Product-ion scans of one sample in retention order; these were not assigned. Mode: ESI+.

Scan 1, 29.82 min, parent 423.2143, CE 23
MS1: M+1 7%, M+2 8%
m/z | 423.2140 | 202.0778 | 88.9783 | 300.8723 | 117.9558 | 327.7101 | 158.8289 | 280.1040 | 89.9311 | 410.9772 | 344.4060 | 83.9457 | 143.9357 | 233.9849
Abundance | 100 | 35 | 6 | 6 | 6 | 6 | 6 | 6 | 5 | 5 | 5 | 5 | 5 | 5

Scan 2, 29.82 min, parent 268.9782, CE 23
m/z | 202.0776 | 228.9665 | 65.0101 | 251.3002 | 200.9710
Abundance | 100 | 16 | 16 | 14 | 14

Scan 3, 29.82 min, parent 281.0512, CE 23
m/z | 202.0779 | 281.0516 | 94.9084 | 52.0706 | 151.1047
Abundance | 100 | 74 | 22 | 18 | 16

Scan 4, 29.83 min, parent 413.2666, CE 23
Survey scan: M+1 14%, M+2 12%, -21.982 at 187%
m/z | 413.2664 | 202.0781 | 228.9683 | 300.3005 | 160.0993 | 115.1435 | 85.1218 | 174.9413 | 195.2112
Abundance | 100 | 67 | 19 | 14 | 13 | 12 | 12 | 11 | 11

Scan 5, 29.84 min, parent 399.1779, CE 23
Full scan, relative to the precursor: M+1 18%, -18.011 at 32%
m/z | 399.1776 | 228.9657 | 196.1994 | 72.0947 | 133.0905 | 92.0574 | 214.0075 | 223.1209
Abundance | 100 | 4 | 3 | 3 | 2 | 2 | 2 | 2

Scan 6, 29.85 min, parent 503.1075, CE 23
m/z | 299.0616 | 415.0362 | 281.0516 | 127.0542 | 295.8358
Abundance | 100 | 84 | 39 | 36 | 33

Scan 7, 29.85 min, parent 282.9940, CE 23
m/z | 228.9666 | 192.1171 | 282.9938 | 100.9272
Abundance | 100 | 95 | 93 | 85

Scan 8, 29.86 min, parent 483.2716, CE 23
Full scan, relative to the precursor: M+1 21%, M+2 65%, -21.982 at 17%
m/z | 228.9633 | 101.9989 | 176.1622 | 89.9844 | 255.8084 | 188.9169 | 66.9779 | 258.9412 | 187.0684 | 222.0106
Abundance | 100 | 49 | 47 | 45 | 44 | 43 | 43 | 41 | 41 | 37

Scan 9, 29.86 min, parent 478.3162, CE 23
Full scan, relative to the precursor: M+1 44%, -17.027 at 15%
m/z | 228.9621 | 351.7073 | 114.0460 | 252.1199 | 56.9337
Abundance | 100 | 56 | 53 | 51 | 46

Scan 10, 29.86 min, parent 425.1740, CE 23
m/z | 425.1748 | 88.9781 | 52.9799 | 58.0057
Abundance | 100 | 29 | 25 | 25

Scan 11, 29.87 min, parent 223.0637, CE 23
m/z | 223.0635 | 206.8591 | 177.1118 | 60.0455 | 79.0289 | 151.0444 | 92.9666 | 159.8503
Abundance | 100 | 19 | 16 | 16 | 15 | 15 | 14 | 14

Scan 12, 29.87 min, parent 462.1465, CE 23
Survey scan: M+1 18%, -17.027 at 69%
m/z | 174.9523 | 135.8586 | 327.8310 | 62.9323 | 334.3372 | 312.8980 | 101.0108
Abundance | 100 | 99 | 97 | 89 | 89 | 88 | 88

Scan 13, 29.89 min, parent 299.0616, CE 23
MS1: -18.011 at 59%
m/z | 228.9651 | 225.1279 | 299.0618 | 90.1247 | 279.3513 | 274.9327 | 61.0424 | 61.0107
Abundance | 100 | 76 | 53 | 52 | 47 | 42 | 42 | 39

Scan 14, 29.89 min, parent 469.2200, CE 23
m/z | 228.9614 | 469.2200 | 99.8777 | 126.8972 | 370.0385 | 238.9405 | 125.8537 | 269.9679 | 129.1043
Abundance | 100 | 61 | 16 | 15 | 14 | 14 | 14 | 13 | 13

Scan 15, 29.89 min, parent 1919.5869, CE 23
m/z | 1233.5695 | 953.9130 | 537.1057 | 198.1133 | 520.6299 | 644.7819 | 219.1179 | 175.9227
Abundance | 100 | 92 | 92 | 88 | 86 | 86 | 83 | 75

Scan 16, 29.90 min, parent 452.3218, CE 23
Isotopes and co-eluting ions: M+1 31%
m/z | 124.3205 | 363.7616 | 87.5864 | 192.6156 | 59.6075 | 152.6441 | 168.7128 | 140.4291 | 64.2433 | 145.9830 | 269.5686 | 55.0481
Abundance | 100 | 96 | 94 | 92 | 92 | 91 | 89 | 86 | 85 | 82 | 81 | 79

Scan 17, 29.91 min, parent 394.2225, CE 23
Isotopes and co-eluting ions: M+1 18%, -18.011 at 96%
m/z | 228.9682 | 52.0567 | 108.8746 | 258.8311 | 55.0517 | 128.0922 | 51.0191
Abundance | 100 | 50 | 47 | 46 | 45 | 44 | 42

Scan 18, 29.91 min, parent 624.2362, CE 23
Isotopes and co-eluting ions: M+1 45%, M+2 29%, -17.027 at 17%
m/z | 228.9628 | 568.0275 | 112.1252 | 138.8348 | 542.1321 | 345.8136 | 264.2211 | 89.8699
Abundance | 100 | 60 | 52 | 51 | 50 | 49 | 48 | 45

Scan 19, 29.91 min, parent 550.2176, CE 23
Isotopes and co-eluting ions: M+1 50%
m/z | 202.0890 | 119.1508 | 109.1280 | 367.0626 | 279.2150 | 264.1675 | 100.9402 | 82.9811 | 94.9434 | 237.0969 | 344.8159
Abundance | 100 | 57 | 56 | 56 | 55 | 52 | 51 | 51 | 51 | 50 | 50

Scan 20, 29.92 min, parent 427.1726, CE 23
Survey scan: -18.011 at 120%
m/z | 427.1740 | 202.0890 | 228.9643 | 105.1274 | 354.4031 | 340.9200 | 379.0321
Abundance | 100 | 36 | 29 | 19 | 18 | 18 | 17

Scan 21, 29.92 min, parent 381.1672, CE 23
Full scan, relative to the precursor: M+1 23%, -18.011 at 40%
m/z | 381.1676 | 228.9649 | 82.8903 | 342.1427 | 217.0323 | 88.9782 | 83.0117 | 87.9431 | 115.9781 | 138.0756
Abundance | 100 | 11 | 7 | 6 | 6 | 6 | 5 | 5 | 5 | 5

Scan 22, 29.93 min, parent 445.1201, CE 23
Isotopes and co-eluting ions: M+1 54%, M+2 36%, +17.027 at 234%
m/z | 228.9619 | 228.9751 | 111.0424 | 411.8847 | 392.9832 | 245.7886 | 69.0316 | 401.1331 | 135.8871 | 100.0912 | 249.1375
Abundance | 100 | 45 | 38 | 38 | 36 | 35 | 35 | 35 | 35 | 34 | 33

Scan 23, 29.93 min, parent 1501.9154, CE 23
m/z | 337.4580 | 228.9692 | 236.9784 | 358.4856 | 165.6367 | 302.8584 | 417.9023 | 459.9540 | 510.0377 | 892.5489
Abundance | 100 | 100 | 95 | 94 | 88 | 86 | 84 | 84 | 84 | 83

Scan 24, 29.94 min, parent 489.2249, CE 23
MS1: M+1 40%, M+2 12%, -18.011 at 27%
m/z | 489.2253 | 105.3305 | 59.3265 | 193.7824 | 57.5229 | 71.6665 | 72.5430 | 275.1384 | 107.5333 | 95.7302
Abundance | 100 | 6 | 6 | 6 | 6 | 6 | 6 | 5 | 5 | 5

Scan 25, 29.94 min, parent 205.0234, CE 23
m/z | 205.0233 | 88.9781
Abundance | 100 | 18

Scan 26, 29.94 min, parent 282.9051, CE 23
m/z | 202.0657 | 65.9957
Abundance | 100 | 65

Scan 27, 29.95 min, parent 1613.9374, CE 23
m/z | 228.9689 | 1212.3645 | 1393.9269 | 1548.7479 | 178.9209 | 190.4255 | 186.5606 | 152.6844 | 253.5558
Abundance | 100 | 99 | 94 | 93 | 83 | 80 | 77 | 77 | 76

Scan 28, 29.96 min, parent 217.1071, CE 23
m/z | 217.1069 | 108.9026 | 113.9174 | 116.1291 | 48.8994 | 54.0113
Abundance | 100 | 21 | 19 | 19 | 19 | 16

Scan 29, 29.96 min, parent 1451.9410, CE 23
m/z | 168.0876 | 228.9632 | 787.0344 | 825.2454 | 609.7862 | 178.8631
Abundance | 100 | 99 | 97 | 94 | 92 | 79

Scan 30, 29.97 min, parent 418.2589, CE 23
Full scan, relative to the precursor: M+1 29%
m/z | 228.9700 | 88.9784 | 139.8563 | 228.9576 | 275.3225 | 175.1952 | 58.0534 | 100.1314
Abundance | 100 | 84 | 64 | 61 | 58 | 56 | 55 | 51

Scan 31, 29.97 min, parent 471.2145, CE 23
m/z | 228.9706 | 471.2153 | 228.9549 | 202.0658 | 300.8011 | 254.2251 | 66.9144 | 467.7489 | 94.8917 | 112.9955
Abundance | 100 | 85 | 31 | 23 | 17 | 16 | 16 | 16 | 14 | 13

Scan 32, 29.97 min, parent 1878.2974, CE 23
m/z | 202.0890 | 1077.1421 | 454.9195 | 297.2656 | 165.6803 | 542.5833 | 1367.5702 | 518.8884
Abundance | 100 | 67 | 65 | 60 | 59 | 56 | 54 | 52

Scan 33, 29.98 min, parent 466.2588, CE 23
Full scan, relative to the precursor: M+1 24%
m/z | 202.0890 | 228.9600 | 194.8186 | 249.1217 | 217.1757
Abundance | 100 | 57 | 55 | 54 | 52

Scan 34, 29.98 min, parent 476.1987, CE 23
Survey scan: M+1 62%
m/z | 202.0891 | 57.0433 | 72.9373 | 89.9237 | 402.8806 | 139.9699 | 157.8584 | 114.1405
Abundance | 100 | 70 | 64 | 62 | 58 | 57 | 56 | 54

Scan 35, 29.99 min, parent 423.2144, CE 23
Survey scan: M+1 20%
m/z | 423.2144 | 228.9654 | 155.0208 | 72.9443 | 161.1550 | 71.0044 | 226.8543 | 88.9781 | 266.2594
Abundance | 100 | 6 | 5 | 5 | 5 | 5 | 5 | 4 | 4

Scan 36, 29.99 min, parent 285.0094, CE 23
m/z | 209.9853 | 51.9313 | 82.0305
Abundance | 100 | 93 | 91

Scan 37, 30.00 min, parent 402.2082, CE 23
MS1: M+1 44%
m/z | 228.9679 | 331.3745 | 253.9179 | 229.2781 | 143.9064 | 276.2158 | 79.8753
Abundance | 100 | 78 | 77 | 74 | 67 | 67 | 64

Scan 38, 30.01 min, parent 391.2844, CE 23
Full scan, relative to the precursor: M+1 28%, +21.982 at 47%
m/z | 271.9351 | 88.9784 | 387.7701 | 55.9281 | 145.1269 | 119.0882 | 149.9843 | 98.0000
Abundance | 100 | 92 | 86 | 84 | 84 | 81 | 78 | 75

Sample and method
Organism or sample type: Homo sapiens
Mass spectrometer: Thermo Orbitrap Exploris 240
Study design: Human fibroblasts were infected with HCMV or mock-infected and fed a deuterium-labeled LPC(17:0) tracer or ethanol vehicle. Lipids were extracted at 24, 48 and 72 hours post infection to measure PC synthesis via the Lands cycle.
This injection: time: 72 hours post infection; treatment: mock infection; material: cultured fibroblast cells; strain: HFF-hTERT fibroblasts; infection status: Uninfected
Title: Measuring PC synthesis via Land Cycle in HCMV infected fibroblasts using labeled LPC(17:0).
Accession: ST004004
